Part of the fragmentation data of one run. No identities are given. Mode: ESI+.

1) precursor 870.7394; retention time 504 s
59.062	20
184.074	17
264.268	12
614.617	17
632.632	64
794.681	118
811.594	5
812.608	111
812.702	28
837.675	6
852.734	12
870.743	1000

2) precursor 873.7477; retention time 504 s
184.073	145
815.694	1000
873.745	141

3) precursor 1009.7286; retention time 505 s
184.073	121
815.695	1000
1009.723	205

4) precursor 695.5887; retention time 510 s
59.063	125
264.270	61
265.267	52
265.281	26
282.275	57
580.534	1000
614.616	28
630.636	23
631.609	28
632.614	359
649.614	29
649.637	34
650.635	84
654.318	259
654.350	45
660.472	58
678.541	70
695.580	762

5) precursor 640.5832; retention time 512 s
339.287	198
341.303	220
605.546	1000
623.556	33
640.583	172

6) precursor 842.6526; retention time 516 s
116.968	59
184.073	340
185.077	42
195.035	1000
237.083	26
630.611	56
784.578	200
824.689	31
839.990	20

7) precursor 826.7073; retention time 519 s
184.074	112
195.036	206
264.269	178
616.624	22
628.632	131
646.648	405
664.655	81
778.601	22
808.697	1000
815.686	69
815.716	30

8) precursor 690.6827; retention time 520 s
59.062	124
496.379	7
496.414	7
496.499	7
575.491	16
614.623	17
632.620	19
655.571	10
690.682	1000

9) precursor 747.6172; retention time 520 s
59.063	36
177.092	15
184.072	25
262.256	102
280.264	19
291.105	9
347.176	16
403.245	88
459.295	54
553.401	26
600.587	27
606.537	27
630.614	422
648.627	164
747.608	1000

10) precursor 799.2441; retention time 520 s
59.063	155
184.072	174
217.018	452
337.276	25
393.034	41
411.047	736
587.061	74
605.067	249
670.605	35
782.535	29
782.579	29
787.682	38
799.242	1000

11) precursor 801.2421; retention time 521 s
59.064	67
184.072	1000
195.034	91
217.023	34
219.016	20
219.172	57
783.094	21
783.684	34
801.240	719

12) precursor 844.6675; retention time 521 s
184.073	111
195.036	113
196.039	10
778.612	10
786.597	118
792.623	13
837.657	21
837.688	18
841.939	11
844.670	1000

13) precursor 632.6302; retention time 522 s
195.032	6
263.254	6
266.283	175
268.305	18
281.264	6
284.297	29
349.343	16
366.370	10
533.348	5
614.618	260
630.604	9
632.628	1000

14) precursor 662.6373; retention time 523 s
264.268	172
278.283	230
296.293	37
614.631	29
626.622	93
644.628	1000
662.637	236

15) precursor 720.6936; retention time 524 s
59.063	66
184.076	17
264.263	6
278.287	10
326.228	6
369.362	8
579.529	209
644.624	31
685.453	18
702.660	7
703.477	23
703.542	9
720.689	1000

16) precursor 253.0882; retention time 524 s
59.063	393
88.937	20
114.953	20
116.968	657
134.978	49
152.989	24
195.036	1000
253.091	99

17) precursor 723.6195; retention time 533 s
59.063	143
335.220	9
369.364	7
370.353	6
454.224	6
524.482	6
663.416	5
663.527	8
664.467	6
688.606	5
706.494	148
721.298	14
723.618	1000

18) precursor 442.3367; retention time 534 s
59.053	116
59.060	45
87.043	55
117.092	79
175.130	141
175.143	39
233.175	168
360.329	56
396.069	29
423.970	60
425.279	60
425.309	1000
442.343	750

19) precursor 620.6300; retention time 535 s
254.283	8
266.282	226
272.930	9
284.297	47
354.375	104
529.322	8
537.247	18
540.457	20
602.618	297
603.560	13
603.578	19
603.591	17
603.617	8
620.629	1000

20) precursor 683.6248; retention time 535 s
59.064	40
265.249	35
266.252	35
383.085	25
383.314	369
384.321	468
385.340	67
386.348	67
409.330	491
410.334	786
411.338	35
412.349	31
438.363	24
549.497	39
550.495	138
577.508	153
578.521	1000
620.632	21
638.640	40
665.652	87
666.474	37
666.570	35
681.413	49

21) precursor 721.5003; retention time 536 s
59.061	55
264.260	35
296.290	9
370.363	62
478.317	24
580.515	39
580.551	117
658.644	104
676.655	42
703.459	57
721.503	1000

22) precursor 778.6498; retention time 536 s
209.009	33
221.049	192
237.047	66
461.287	55
473.332	274
479.366	24
491.352	32
507.337	25
518.436	33
519.433	127
521.447	50
547.473	397
549.471	26
575.501	398
627.520	82
672.622	135
672.654	24
701.568	29
713.566	29
725.594	108
725.625	39
731.575	108
743.618	716
744.317	40
760.551	30
760.726	55
761.612	84
778.650	1000

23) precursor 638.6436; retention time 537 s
264.268	40
266.279	53
283.257	16
284.292	87
302.302	29
354.375	37
453.140	16
565.230	13
602.614	43
603.534	103
620.631	638
621.304	89
638.637	1000

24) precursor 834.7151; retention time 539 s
184.073	82
518.326	16
521.457	135
535.435	100
537.446	125
547.468	105
549.484	35
561.451	88
561.487	14
563.463	185
575.493	76
575.527	23
589.480	154
591.484	19
591.500	15
623.499	26
651.535	42
672.621	125
728.576	16
774.558	35
774.607	63
775.506	20
775.525	18
775.556	13
799.679	27
817.682	93
832.033	29
834.706	1000

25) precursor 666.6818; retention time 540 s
59.063	148
278.290	6
311.290	22
369.347	68
621.293	19
631.543	22
631.578	38
648.619	49
648.643	15
648.662	27
649.637	15
664.584	20
666.682	1000

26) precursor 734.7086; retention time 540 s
59.063	83
184.073	425
195.033	58
245.227	43
265.262	45
435.344	756
437.359	874
439.375	131
463.376	476
489.377	69
489.387	46
491.406	167
519.437	87
545.444	97
547.475	388
550.474	49
550.493	81
551.488	64
573.480	389
573.508	50
601.514	814
609.257	86
635.645	87
699.581	110
717.583	167
717.611	121
732.277	56
734.699	1000

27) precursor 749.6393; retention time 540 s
59.063	151
264.267	216
282.279	52
368.391	23
432.340	33
433.360	38
614.609	23
614.629	68
632.631	1000
650.644	304
747.176	20

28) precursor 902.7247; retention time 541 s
59.063	113
184.072	59
195.037	265
253.088	1000
601.492	24
708.686	235
708.722	26
719.621	43
842.566	38
843.580	28
843.611	346
843.641	98
844.663	113
844.739	66

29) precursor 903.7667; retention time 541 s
59.063	69
184.074	25
195.035	119
253.088	449
254.090	58
254.103	34
576.498	12
604.543	25
672.507	16
708.698	23
709.376	287
709.543	11
709.560	55
709.584	15
709.692	102
720.624	27
724.708	31
788.616	14
843.535	42
843.595	25
843.624	46
844.625	230
886.709	18
886.762	11
886.793	30
887.577	11
900.501	15
903.761	1000

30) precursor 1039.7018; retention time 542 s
184.073	36
195.035	683
196.034	93
237.090	32
282.275	27
310.311	83
311.316	28
371.055	681
372.059	218
389.066	1000
390.059	282
390.200	52
457.446	79
615.495	26
642.606	40
757.537	43
845.592	61
845.640	77
845.675	270
845.735	77
979.570	82
986.744	94
986.768	33
1022.834	208
1039.697	164

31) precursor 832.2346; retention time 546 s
184.074	50
207.029	7
221.083	42
266.999	18
281.050	63
295.101	6
299.067	11
326.960	9
341.016	25
355.069	215
400.977	7
415.036	26
429.088	32
489.057	10
503.104	45
571.470	7
572.469	8
577.129	19
599.496	7
600.500	20
601.523	6
627.538	9
649.518	26
773.486	11
773.520	13
774.606	12
815.190	11
832.234	1000

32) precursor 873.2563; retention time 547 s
59.063	61
184.073	287
185.075	27
195.035	69
575.508	10
576.478	13
813.518	28
814.608	26
814.658	24
815.443	8
815.637	14
815.681	57
815.708	89
837.654	16
855.706	20
870.429	20
873.268	1000

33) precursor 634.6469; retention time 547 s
266.283	177
268.303	6
284.292	24
368.388	90
616.635	259
617.577	5
617.627	7
634.647	1000

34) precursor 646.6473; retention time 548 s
252.265	18
264.269	196
266.283	12
278.283	137
282.275	42
292.298	32
296.295	25
368.380	9
369.346	13
370.349	23
370.368	6
382.403	27
616.603	5
616.633	30
628.637	111
646.643	1000

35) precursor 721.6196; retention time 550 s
59.064	140
184.075	22
195.036	16
268.291	8
337.267	11
340.287	7
365.306	24
384.239	7
391.283	10
423.352	10
423.374	8
424.350	8
451.212	20
580.533	199
622.657	90
658.636	24
661.288	10
676.651	23
686.608	11
686.623	49
703.466	17
703.662	13
704.628	10
712.486	10
721.615	1000

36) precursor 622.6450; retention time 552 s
254.279	10
268.299	193
286.306	32
354.372	73
371.047	12
371.069	7
604.633	296
605.575	24
605.615	18
622.641	1000

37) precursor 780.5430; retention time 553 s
184.074	38
475.327	17
507.401	41
507.428	19
521.454	286
524.501	17
535.443	27
549.484	776
577.516	275
597.477	95
721.473	104
745.612	90
762.721	19
763.637	55
780.544	1000

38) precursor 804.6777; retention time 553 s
184.073	98
313.277	8
493.428	10
493.443	13
495.432	20
517.418	14
519.436	14
519.466	10
521.458	62
545.456	21
549.484	14
573.483	351
575.500	283
577.513	23
601.520	37
621.457	35
621.491	105
745.425	18
745.477	112
746.586	18
746.608	12
759.557	17
787.648	13
787.711	13
787.765	17
801.982	17
802.073	9
804.674	1000

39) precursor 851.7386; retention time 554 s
59.062	69
59.071	36
116.968	14
184.072	141
195.030	25
195.037	36
195.049	43
295.076	30
536.485	31
547.464	41
548.327	31
548.467	114
550.476	42
551.493	42
564.499	32
578.509	21
578.524	161
668.615	34
668.637	52
791.563	112
792.565	25
792.606	168
793.586	50
816.641	114
816.674	87
818.648	38
834.663	121
851.739	1000

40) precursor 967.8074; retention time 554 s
184.072	188
195.033	7
637.490	5
681.609	9
685.544	9
685.571	21
689.535	5
711.560	7
713.580	7
731.550	15
772.615	7
773.577	9
773.637	9
852.688	6
854.637	8
907.508	16
907.624	8
909.755	33
949.648	6
950.673	8
967.815	1000

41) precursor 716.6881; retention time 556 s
59.063	338
714.388	16
716.690	1000

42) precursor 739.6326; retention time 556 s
59.063	229
369.349	138
438.371	75
440.348	38
440.393	113
441.366	75
465.411	77
468.409	271
521.436	102
578.521	172
680.597	140
680.632	1000
681.627	467
704.471	237

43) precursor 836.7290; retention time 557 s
184.073	20
339.276	7
491.405	19
515.405	25
517.418	13
523.472	109
523.503	9
537.449	153
537.485	9
547.468	16
549.484	181
551.477	6
551.508	12
563.466	302
565.431	6
565.479	98
577.514	53
591.494	144
597.480	9
621.491	8
623.501	11
625.513	40
641.630	6
776.579	38
819.671	16
819.705	44
819.755	7
836.724	1000

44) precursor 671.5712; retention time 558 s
123.117	22
135.115	20
147.115	35
161.132	65
189.165	22
233.226	24
243.211	32
287.272	33
303.237	61
367.338	60
369.352	1000
370.348	22
636.595	298
654.610	41
671.569	902

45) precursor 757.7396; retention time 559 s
55.058	13
83.085	14
100.113	292
184.072	55
337.237	121
338.245	86
355.256	24
356.251	29
397.280	11
398.295	11
416.313	10
459.326	8
696.567	16
696.592	9
697.582	300
715.592	20
755.193	10
757.739	1000

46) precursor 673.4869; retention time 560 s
358.324	79
358.345	92
369.343	52
479.307	55
636.594	42
638.615	1000
639.329	32

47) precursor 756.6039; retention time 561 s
100.112	10
184.072	82
337.238	200
355.246	51
397.302	13
414.302	14
416.302	19
474.466	15
483.370	15
551.497	12
573.484	12
636.517	13
696.582	451
714.570	27
756.594	1000

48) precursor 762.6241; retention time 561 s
184.073	164
185.076	35
186.076	26
263.238	36
337.272	23
463.376	347
465.392	723
467.403	78
489.386	186
491.405	486
493.420	66
517.419	158
519.437	177
521.450	68
545.450	184
547.469	252
573.483	369
575.503	241
578.514	45
579.523	93
601.514	398
680.613	1000
702.606	53
745.586	24
745.628	156

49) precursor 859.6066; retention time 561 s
116.968	39
184.073	64
185.078	23
195.036	766
313.281	30
548.482	20
549.468	20
574.488	27
576.506	20
600.490	35
600.520	28
605.065	21
628.520	43
640.618	22
665.643	37
760.583	39
764.517	71
776.523	99
794.560	40
799.555	48
841.610	74
842.695	58
856.913	25
859.601	1000

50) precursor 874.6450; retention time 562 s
195.036	23
217.017	425
577.507	29
601.524	21
680.617	1000
874.643	860

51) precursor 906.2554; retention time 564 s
184.072	12
207.032	8
221.083	31
266.997	6
281.051	36
295.103	14
299.062	6
341.017	44
355.069	125
359.027	5
369.119	5
400.982	7
415.035	11
429.087	177
489.050	5
503.103	15
577.122	6
651.142	6
889.228	11
906.252	1000

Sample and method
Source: Homo sapiens
Study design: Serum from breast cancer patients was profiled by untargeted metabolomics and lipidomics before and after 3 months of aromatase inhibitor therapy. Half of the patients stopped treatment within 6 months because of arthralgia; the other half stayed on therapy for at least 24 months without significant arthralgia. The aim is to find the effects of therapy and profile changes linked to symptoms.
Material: serum
Clinical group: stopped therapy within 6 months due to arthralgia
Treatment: aromatase inhibitor therapy
Method: positive mode
Time: 3 months
Dataset: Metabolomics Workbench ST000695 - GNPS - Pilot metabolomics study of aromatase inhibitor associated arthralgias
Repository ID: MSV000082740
